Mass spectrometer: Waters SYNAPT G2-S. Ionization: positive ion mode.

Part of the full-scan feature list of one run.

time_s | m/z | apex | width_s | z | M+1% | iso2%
164 | 181.932 | 2.8e2 | 6 | - | - | -
164 | 351.877 | 2.8e2 | 7 | - | - | -
165 | 262.883 | 1.2e3 | 44 | - | - | -
165 | 246.250 | 1.2e3 | 49 | - | - | -
165 | 318.829 | 8.1e2 | 18 | - | - | -
165 | 107.079 | 7.1e2 | 45 | - | - | -
165 | 219.070 | 5.6e2 | 10 | - | - | -
165 | 397.856 | 5.1e2 | 10 | - | - | -
165 | 348.933 | 4.8e2 | 21 | - | - | -
165 | 177.907 | 4.5e2 | 16 | - | - | -
165 | 276.881 | 3.8e2 | 8 | - | - | -
165 | 293.241 | 3.4e2 | 8 | - | - | -
166 | 413.328 | 1.8e3 | 139 | - | - | -
166 | 201.875 | 7.8e2 | 28 | - | - | -
166 | 236.867 | 7.0e2 | 12 | - | - | -
166 | 334.914 | 3.5e2 | 15 | - | - | -
166 | 153.913 | 3.5e2 | 7 | - | - | -
168 | 173.083 | 1.5e3 | 9 | - | - | -
168 | 114.965 | 7.6e2 | 16 | - | - | -
168 | 160.966 | 7.5e2 | 52 | - | - | -
168 | 314.120 | 5.6e2 | 12 | - | - | -
168 | 240.903 | 5.1e2 | 20 | - | - | -
168 | 139.110 | 4.3e2 | 25 | - | - | -
168 | 346.066 | 3.5e2 | 13 | - | - | -
168 | 309.205 | 3.4e2 | 7 | - | - | -
168 | 132.001 | 3.3e2 | 8 | - | - | -
168 | 304.888 | 3.2e2 | 7 | - | - | -
169 | 115.974 | 9.0e2 | 17 | - | - | -
169 | 229.158 | 8.3e2 | 41 | - | - | -
169 | 310.193 | 7.2e2 | 47 | - | - | -
169 | 167.146 | 6.0e2 | 18 | - | - | -
169 | 274.119 | 5.6e2 | 26 | - | - | -
169 | 298.867 | 5.1e2 | 36 | - | - | -
169 | 414.905 | 5.0e2 | 7 | - | - | -
169 | 249.893 | 4.4e2 | 22 | - | - | -
169 | 209.201 | 3.1e2 | 5 | - | - | -
169 | 126.968 | 3.0e2 | 11 | - | - | -
170 | 109.094 | 1.1e3 | 47 | - | - | -
170 | 296.937 | 9.6e2 | 44 | - | - | -
170 | 279.892 | 9.6e2 | 53 | - | - | -
170 | 242.904 | 7.5e2 | 24 | - | - | -
170 | 194.939 | 7.1e2 | 18 | - | - | -
170 | 345.864 | 6.0e2 | 25 | - | - | -
170 | 273.883 | 5.6e2 | 33 | - | - | -
170 | 336.903 | 5.5e2 | 17 | - | - | -
170 | 231.907 | 5.0e2 | 28 | - | - | -
170 | 186.925 | 4.4e2 | 7 | - | - | -
170 | 122.966 | 4.4e2 | 23 | - | - | -
170 | 337.316 | 4.4e2 | 25 | - | - | -
170 | 208.924 | 3.5e2 | 13 | - | - | -
170 | 198.914 | 2.9e2 | 14 | - | - | -
170 | 374.863 | 2.5e2 | 10 | - | - | -
171 | 273.134 | 3.3e3 | 9 | 1 | 30 | -
171 | 255.120 | 2.8e3 | 6 | - | - | -
171 | 309.186 | 1.6e3 | 86 | - | - | -
171 | 191.188 | 6.4e2 | 48 | - | - | -
171 | 333.871 | 6.2e2 | 20 | - | - | -
171 | 271.934 | 5.0e2 | 12 | - | - | -
171 | 250.894 | 4.8e2 | 22 | - | - | -
171 | 368.882 | 4.2e2 | 14 | - | - | -
171 | 259.920 | 4.0e2 | 7 | - | - | -
171 | 397.274 | 3.7e2 | 7 | - | - | -
171 | 209.953 | 3.3e2 | 5 | - | - | -
172 | 295.226 | 1.4e3 | 34 | - | - | -
172 | 293.876 | 1.4e3 | 68 | - | - | -
172 | 173.935 | 1.3e3 | 9 | - | - | -
172 | 201.898 | 1.2e3 | 50 | - | - | -
172 | 414.332 | 7.3e2 | 35 | - | - | -
172 | 295.121 | 7.0e2 | 8 | - | - | -
172 | 248.883 | 6.8e2 | 25 | - | - | -
172 | 335.230 | 6.7e2 | 35 | - | - | -
172 | 112.961 | 5.8e2 | 16 | - | - | -
172 | 277.889 | 4.8e2 | 8 | - | - | -
172 | 114.952 | 4.6e2 | 11 | - | - | -
172 | 293.211 | 4.4e2 | 10 | - | - | -
172 | 276.935 | 4.3e2 | 22 | - | - | -
172 | 195.183 | 4.0e2 | 28 | - | - | -
172 | 359.213 | 3.6e2 | 9 | - | - | -
173 | 338.228 | 1.5e3 | 69 | 1 | 25 | -
173 | 209.993 | 8.3e2 | 11 | - | - | -
173 | 141.069 | 6.0e2 | 18 | - | - | -
173 | 270.932 | 5.8e2 | 35 | - | - | -
173 | 273.920 | 5.6e2 | 17 | - | - | -
173 | 209.203 | 4.4e2 | 8 | - | - | -
173 | 322.253 | 4.2e2 | 11 | - | - | -
173 | 266.939 | 4.2e2 | 6 | - | - | -
173 | 213.935 | 4.2e2 | 15 | - | - | -
173 | 281.127 | 4.0e2 | 11 | - | - | -
173 | 380.852 | 4.0e2 | 5 | - | - | -
173 | 255.876 | 3.8e2 | 6 | - | - | -
173 | 375.904 | 3.1e2 | 13 | - | - | -
174 | 334.200 | 2.5e3 | 38 | - | - | -
174 | 100.924 | 2.1e3 | 130 | - | - | -
174 | 217.873 | 1.8e3 | 69 | - | - | -
174 | 275.915 | 1.1e3 | 35 | - | - | -
174 | 197.909 | 9.1e2 | 18 | - | - | -
174 | 323.870 | 8.1e2 | 33 | - | - | -
174 | 373.866 | 7.8e2 | 39 | - | - | -
174 | 412.825 | 6.5e2 | 14 | - | - | -
174 | 219.911 | 6.2e2 | 21 | - | - | -
174 | 335.872 | 6.0e2 | 27 | - | - | -
174 | 277.244 | 5.8e2 | 17 | - | - | -
174 | 245.914 | 5.6e2 | 24 | - | - | -
174 | 239.092 | 4.7e2 | 13 | - | - | -
174 | 217.208 | 4.6e2 | 8 | - | - | -
174 | 220.889 | 4.1e2 | 16 | - | - | -
174 | 281.130 | 3.9e2 | 21 | - | - | -
174 | 220.877 | 3.9e2 | 8 | - | - | -
174 | 354.237 | 3.7e2 | 9 | - | - | -
174 | 319.992 | 3.7e2 | 7 | - | - | -
175 | 336.214 | 3.2e3 | 118 | - | - | -
175 | 237.239 | 1.4e3 | 55 | - | - | -
175 | 247.911 | 1.2e3 | 25 | - | - | -
175 | 121.967 | 8.6e2 | 18 | - | - | -
175 | 189.953 | 6.8e2 | 38 | - | - | -
175 | 294.881 | 5.1e2 | 14 | - | - | -
175 | 138.987 | 5.1e2 | 9 | - | - | -
175 | 347.861 | 4.8e2 | 33 | - | - | -
175 | 284.880 | 2.8e2 | 8 | - | - | -
176 | 139.962 | 1.5e3 | 55 | - | - | -
176 | 116.969 | 1.5e3 | 31 | - | - | -
176 | 338.226 | 1.3e3 | 26 | - | - | -
176 | 263.891 | 1.1e3 | 20 | - | - | -
176 | 250.921 | 1.0e3 | 75 | - | - | -
176 | 145.929 | 9.8e2 | 28 | - | - | -
176 | 207.996 | 6.6e2 | 9 | - | - | -
176 | 290.888 | 6.0e2 | 34 | - | - | -
176 | 363.839 | 5.5e2 | 22 | - | - | -
176 | 367.875 | 5.0e2 | 30 | - | - | -
176 | 214.907 | 4.5e2 | 24 | - | - | -
176 | 186.964 | 4.4e2 | 41 | - | - | -
176 | 105.063 | 4.4e2 | 22 | - | - | -
176 | 144.991 | 3.6e2 | 6 | - | - | -
176 | 251.093 | 2.9e2 | 8 | - | - | -
177 | 258.909 | 2.6e3 | 67 | - | - | -
177 | 223.922 | 2.3e3 | 18 | - | - | -
177 | 175.153 | 9.9e2 | 26 | - | - | -
177 | 269.944 | 9.6e2 | 8 | - | - | -
177 | 196.922 | 9.0e2 | 25 | - | - | -
177 | 111.978 | 6.6e2 | 8 | - | - | -
177 | 357.889 | 6.4e2 | 37 | - | - | -
177 | 324.199 | 5.9e2 | 10 | - | - | -
177 | 158.924 | 5.8e2 | 45 | - | - | -
177 | 281.872 | 5.3e2 | 16 | - | - | -
177 | 378.261 | 5.1e2 | 56 | - | - | -
177 | 267.924 | 4.2e2 | 7 | - | - | -
177 | 182.197 | 4.2e2 | 47 | - | - | -
177 | 172.938 | 4.2e2 | 9 | - | - | -
177 | 319.898 | 2.9e2 | 16 | - | - | -
178 | 248.266 | 1.1e3 | 27 | - | - | -
178 | 151.149 | 5.3e2 | 28 | - | - | -
178 | 110.970 | 4.4e2 | 18 | - | - | -
178 | 179.922 | 4.1e2 | 13 | - | - | -
178 | 275.904 | 3.6e2 | 13 | - | - | -
178 | 114.966 | 3.4e2 | 7 | - | - | -
180 | 226.085 | 1.4e3 | 8 | - | - | -
180 | 163.926 | 4.8e2 | 85 | - | - | -
180 | 280.266 | 3.7e2 | 8 | - | - | -
180 | 194.947 | 3.0e2 | 12 | - | - | -
181 | 335.874 | 5.4e2 | 9 | - | - | -
181 | 184.931 | 4.8e2 | 33 | - | - | -
181 | 329.883 | 4.2e2 | 13 | - | - | -
181 | 397.853 | 4.1e2 | 10 | - | - | -
181 | 226.913 | 4.1e2 | 14 | - | - | -
181 | 336.868 | 3.9e2 | 8 | - | - | -
181 | 220.127 | 2.3e2 | 8 | - | - | -
182 | 213.901 | 2.1e3 | 213 | 1 | 22 | -
182 | 296.876 | 9.2e2 | 53 | - | - | -
182 | 214.028 | 5.6e2 | 7 | - | - | -
182 | 219.187 | 5.4e2 | 24 | - | - | -
182 | 281.150 | 4.3e2 | 12 | - | - | -
182 | 183.939 | 4.2e2 | 11 | - | - | -
183 | 259.875 | 5.2e2 | 9 | - | - | -
183 | 142.963 | 5.0e2 | 11 | - | - | -
183 | 186.016 | 4.8e2 | 10 | - | - | -
183 | 370.250 | 4.0e2 | 10 | - | - | -
183 | 264.921 | 3.7e2 | 21 | - | - | -
184 | 181.165 | 6.1e2 | 80 | - | - | -
184 | 165.167 | 4.3e2 | 53 | - | - | -
185 | 337.875 | 7.5e2 | 77 | - | - | -
185 | 331.875 | 6.7e2 | 16 | - | - | -
185 | 335.868 | 6.2e2 | 7 | - | - | -
185 | 197.917 | 5.1e2 | 6 | - | - | -
185 | 222.931 | 4.5e2 | 17 | - | - | -
185 | 277.900 | 4.3e2 | 39 | - | - | -
185 | 351.208 | 3.7e2 | 13 | - | - | -
185 | 258.879 | 3.4e2 | 9 | - | - | -
185 | 117.954 | 3.0e2 | 17 | - | - | -
185 | 318.251 | 2.6e2 | 10 | - | - | -
185 | 208.925 | 2.3e2 | 9 | - | - | -
186 | 207.998 | 6.7e2 | 8 | - | - | -
186 | 185.930 | 6.3e2 | 33 | - | - | -
186 | 368.885 | 5.0e2 | 9 | - | - | -
186 | 291.898 | 4.5e2 | 11 | - | - | -
186 | 231.915 | 3.5e2 | 12 | - | - | -
187 | 348.112 | 5.7e2 | 5 | - | - | -
187 | 270.938 | 4.0e2 | 8 | - | - | -
187 | 277.954 | 3.1e2 | 18 | - | - | -
188 | 298.866 | 6.8e2 | 36 | - | - | -
188 | 247.887 | 5.9e2 | 10 | - | - | -
188 | 186.928 | 4.9e2 | 18 | - | - | -
188 | 177.908 | 4.0e2 | 7 | - | - | -
188 | 379.333 | 3.9e2 | 7 | - | - | -
188 | 186.963 | 3.7e2 | 23 | - | - | -
188 | 252.101 | 2.8e2 | 13 | - | - | -
189 | 355.849 | 6.8e2 | 22 | - | - | -
189 | 259.917 | 4.6e2 | 14 | - | - | -
189 | 293.888 | 4.5e2 | 7 | - | - | -
189 | 116.924 | 3.8e2 | 9 | - | - | -
189 | 339.228 | 3.7e2 | 12 | - | - | -
189 | 371.250 | 2.6e2 | 4 | - | - | -
190 | 293.877 | 1.5e3 | 61 | - | - | -
190 | 209.994 | 1.0e3 | 26 | - | - | -
190 | 272.904 | 8.1e2 | 7 | - | - | -
190 | 250.139 | 5.7e2 | 28 | - | - | -
190 | 259.987 | 5.4e2 | 11 | - | - | -
190 | 287.917 | 5.4e2 | 24 | - | - | -
190 | 277.889 | 4.6e2 | 7 | - | - | -
190 | 128.968 | 3.8e2 | 13 | - | - | -
190 | 111.111 | 3.5e2 | 14 | - | - | -
190 | 311.872 | 3.1e2 | 9 | - | - | -
191 | 347.862 | 8.2e2 | 4 | - | - | -
191 | 157.963 | 6.6e2 | 98 | - | - | -
191 | 267.976 | 5.1e2 | 26 | - | - | -
191 | 206.928 | 3.9e2 | 12 | - | - | -
191 | 193.139 | 3.9e2 | 16 | - | - | -
191 | 341.886 | 3.5e2 | 18 | - | - | -
191 | 333.851 | 2.5e2 | 9 | - | - | -
192 | 177.169 | 7.4e2 | 22 | - | - | -
192 | 157.047 | 5.2e2 | 13 | - | - | -
192 | 392.874 | 4.9e2 | 11 | - | - | -
192 | 265.926 | 4.7e2 | 28 | - | - | -
192 | 231.910 | 4.5e2 | 13 | - | - | -
192 | 312.884 | 4.5e2 | 8 | - | - | -
192 | 194.916 | 4.0e2 | 9 | - | - | -
192 | 214.906 | 4.0e2 | 16 | - | - | -
192 | 285.907 | 3.7e2 | 5 | - | - | -
192 | 122.965 | 3.3e2 | 9 | - | - | -
192 | 174.935 | 3.2e2 | 10 | - | - | -
192 | 234.926 | 2.9e2 | 7 | - | - | -
193 | 335.872 | 7.4e2 | 12 | - | - | -
193 | 273.920 | 6.1e2 | 16 | - | - | -
193 | 256.878 | 5.9e2 | 17 | - | - | -
193 | 351.879 | 3.8e2 | 10 | 3 | 104 | -
193 | 271.931 | 3.7e2 | 15 | - | - | -
193 | 293.209 | 3.3e2 | 12 | - | - | -
194 | 114.960 | 1.6e3 | 48 | - | - | -
194 | 134.939 | 7.4e2 | 29 | - | - | -
194 | 179.113 | 4.4e2 | 44 | - | - | -
194 | 110.002 | 4.2e2 | 14 | - | - | -
194 | 213.934 | 4.1e2 | 12 | - | - | -
194 | 335.228 | 4.0e2 | 22 | - | - | -
194 | 259.911 | 3.9e2 | 8 | - | - | -
194 | 228.912 | 3.7e2 | 11 | - | - | -
194 | 203.190 | 3.5e2 | 14 | - | - | -
194 | 430.309 | 3.4e2 | 11 | - | - | -
194 | 278.930 | 2.7e2 | 8 | - | - | -
196 | 193.928 | 1.0e3 | 10 | - | - | -
196 | 297.275 | 6.2e2 | 16 | - | - | -
196 | 258.887 | 5.1e2 | 34 | - | - | -
196 | 141.071 | 3.9e2 | 22 | - | - | -
196 | 333.871 | 3.9e2 | 13 | - | - | -
196 | 197.997 | 3.8e2 | 9 | - | - | -
197 | 253.111 | 4.5e2 | 20 | - | - | -
197 | 197.902 | 4.3e2 | 8 | - | - | -
197 | 334.913 | 4.0e2 | 48 | - | - | -
197 | 264.888 | 2.6e2 | 7 | - | - | -
198 | 269.944 | 7.4e2 | 23 | - | - | -
198 | 272.908 | 5.7e2 | 10 | - | - | -
198 | 254.916 | 3.9e2 | 9 | - | - | -
198 | 336.870 | 3.5e2 | 10 | - | - | -
198 | 105.063 | 3.0e2 | 13 | - | - | -
198 | 208.923 | 2.6e2 | 14 | - | - | -
199 | 156.963 | 4.8e3 | 178 | - | - | -
199 | 138.949 | 1.0e3 | 25 | - | - | -
199 | 192.940 | 8.5e2 | 30 | - | - | -
199 | 104.951 | 7.6e2 | 12 | - | - | -
199 | 239.256 | 6.0e2 | 26 | - | - | -
199 | 241.973 | 6.0e2 | 14 | - | - | -
199 | 334.871 | 6.0e2 | 17 | - | - | -
199 | 235.187 | 4.8e2 | 32 | - | - | -
199 | 370.860 | 4.5e2 | 7 | - | - | -
199 | 170.917 | 4.4e2 | 44 | - | - | -
199 | 273.914 | 3.9e2 | 22 | - | - | -
199 | 176.922 | 3.6e2 | 38 | - | - | -
199 | 187.954 | 3.5e2 | 9 | - | - | -
199 | 335.877 | 2.7e2 | 12 | - | - | -
200 | 278.862 | 1.0e3 | 40 | - | - | -
200 | 240.903 | 5.8e2 | 17 | - | - | -
200 | 345.862 | 4.3e2 | 10 | - | - | -
200 | 367.879 | 3.7e2 | 6 | - | - | -
201 | 194.963 | 6.7e2 | 24 | - | - | -
201 | 229.876 | 6.5e2 | 59 | - | - | -
201 | 281.079 | 5.3e2 | 21 | - | - | -
201 | 176.938 | 3.7e2 | 30 | - | - | -
202 | 169.994 | 1.1e3 | 7 | - | - | -
202 | 280.900 | 9.2e2 | 16 | - | - | -
202 | 132.902 | 3.0e2 | 6 | - | - | -
202 | 261.879 | 2.9e2 | 8 | - | - | -
203 | 212.102 | 1.1e3 | 7 | - | - | -
203 | 236.864 | 6.4e2 | 21 | - | - | -
203 | 331.872 | 6.0e2 | 20 | - | - | -
203 | 185.933 | 4.0e2 | 6 | - | - | -
203 | 283.164 | 4.0e2 | 7 | - | - | -
203 | 259.896 | 3.9e2 | 10 | - | - | -
203 | 159.118 | 3.8e2 | 14 | - | - | -
203 | 253.858 | 3.8e2 | 18 | - | - | -
203 | 378.263 | 3.8e2 | 5 | - | - | -
204 | 144.101 | 1.7e3 | 10 | - | - | -
204 | 257.876 | 5.8e2 | 26 | - | - | -
204 | 133.062 | 5.5e2 | 42 | - | - | -
204 | 190.116 | 5.4e2 | 9 | - | - | -
204 | 318.899 | 4.0e2 | 7 | - | - | -
204 | 234.879 | 3.9e2 | 16 | - | - | -
204 | 294.884 | 3.9e2 | 9 | - | - | -
204 | 195.183 | 3.4e2 | 5 | - | - | -
204 | 224.927 | 3.4e2 | 30 | - | - | -
204 | 319.899 | 2.8e2 | 6 | - | - | -
205 | 248.885 | 7.0e2 | 9 | - | - | -
205 | 187.954 | 5.5e2 | 22 | - | - | -
205 | 172.938 | 5.1e2 | 16 | - | - | -
205 | 258.875 | 4.9e2 | 6 | - | - | -
205 | 154.969 | 4.4e2 | 16 | - | - | -
205 | 297.869 | 4.3e2 | 18 | - | - | -
205 | 277.899 | 4.0e2 | 4 | - | - | -
205 | 220.888 | 3.6e2 | 13 | - | - | -
205 | 140.922 | 3.6e2 | 15 | - | - | -
205 | 295.258 | 3.3e2 | 11 | - | - | -
206 | 134.940 | 7.9e2 | 49 | - | - | -
206 | 255.902 | 7.3e2 | 35 | - | - | -
206 | 102.084 | 7.1e2 | 9 | - | - | -
206 | 270.914 | 6.6e2 | 14 | - | - | -
206 | 165.166 | 4.9e2 | 27 | - | - | -
206 | 313.311 | 4.1e2 | 26 | - | - | -
206 | 239.092 | 3.9e2 | 20 | - | - | -
206 | 112.961 | 3.7e2 | 29 | - | - | -
206 | 376.874 | 2.5e2 | 12 | - | - | -
207 | 277.887 | 4.4e2 | 41 | - | - | -
207 | 207.186 | 3.3e2 | 11 | - | - | -
207 | 386.885 | 3.0e2 | 10 | - | - | -
208 | 355.849 | 6.6e2 | 11 | - | - | -
208 | 408.850 | 6.2e2 | 22 | - | - | -
208 | 254.891 | 5.6e2 | 13 | - | - | -
208 | 179.149 | 5.4e2 | 21 | - | - | -
208 | 186.931 | 4.4e2 | 12 | - | - | -
208 | 397.854 | 3.7e2 | 8 | - | - | -
208 | 339.227 | 3.6e2 | 10 | - | - | -
208 | 139.111 | 3.3e2 | 10 | - | - | -
209 | 193.916 | 5.6e2 | 12 | - | - | -
209 | 256.914 | 5.0e2 | 35 | - | - | -
209 | 197.998 | 3.8e2 | 9 | - | - | -
210 | 258.885 | 5.8e2 | 13 | - | - | -
210 | 242.907 | 3.1e2 | 7 | - | - | -
212 | 247.886 | 8.3e2 | 20 | - | - | -
212 | 429.306 | 8.0e2 | 22 | - | - | -
212 | 113.935 | 7.1e2 | 47 | - | - | -
212 | 251.929 | 6.4e2 | 76 | - | - | -
212 | 254.913 | 6.2e2 | 6 | - | - | -
212 | 249.893 | 4.5e2 | 44 | - | - | -
212 | 240.906 | 4.2e2 | 7 | - | - | -
212 | 197.932 | 3.8e2 | 9 | - | - | -
212 | 179.923 | 3.7e2 | 20 | - | - | -
212 | 324.201 | 2.9e2 | 10 | - | - | -
213 | 277.899 | 5.6e2 | 11 | - | - | -
213 | 336.871 | 4.3e2 | 7 | - | - | -
213 | 186.925 | 4.1e2 | 5 | - | - | -
214 | 191.926 | 1.4e3 | 58 | - | - | -
214 | 199.959 | 9.0e2 | 76 | - | - | -
214 | 194.941 | 6.2e2 | 52 | - | - | -
214 | 151.148 | 5.0e2 | 52 | - | - | -
214 | 159.119 | 4.9e2 | 15 | - | - | -
214 | 321.278 | 4.8e2 | 50 | - | - | -
214 | 195.183 | 4.1e2 | 23 | - | - | -
214 | 255.876 | 2.3e2 | 9 | - | - | -
215 | 285.902 | 8.7e2 | 13 | - | - | -
215 | 253.877 | 5.5e2 | 58 | - | - | -
215 | 275.904 | 5.1e2 | 10 | - | - | -
215 | 217.118 | 4.2e2 | 19 | - | - | -
215 | 289.899 | 4.0e2 | 17 | - | - | -
215 | 242.905 | 3.9e2 | 10 | - | - | -
216 | 219.912 | 5.7e2 | 45 | - | - | -
216 | 261.245 | 5.2e2 | 30 | - | - | -
216 | 114.953 | 4.9e2 | 18 | - | - | -
217 | 202.905 | 9.2e2 | 51 | - | - | -
217 | 254.893 | 6.7e2 | 9 | - | - | -
217 | 259.913 | 5.7e2 | 5 | - | - | -
217 | 273.919 | 4.7e2 | 6 | - | - | -
217 | 226.911 | 4.6e2 | 10 | - | - | -
217 | 244.210 | 4.3e2 | 7 | - | - | -
217 | 396.857 | 4.1e2 | 9 | - | - | -
217 | 183.970 | 4.0e2 | 14 | - | - | -
217 | 133.062 | 3.9e2 | 20 | - | - | -
217 | 332.915 | 3.2e2 | 9 | - | - | -
218 | 177.954 | 1.2e3 | 212 | - | - | -
218 | 197.918 | 5.5e2 | 19 | - | - | -
218 | 259.984 | 4.2e2 | 7 | - | - | -
218 | 232.910 | 4.1e2 | 20 | - | - | -
218 | 218.953 | 3.2e2 | 10 | - | - | -
219 | 236.873 | 6.0e2 | 12 | - | - | -
219 | 195.940 | 4.9e2 | 29 | - | - | -
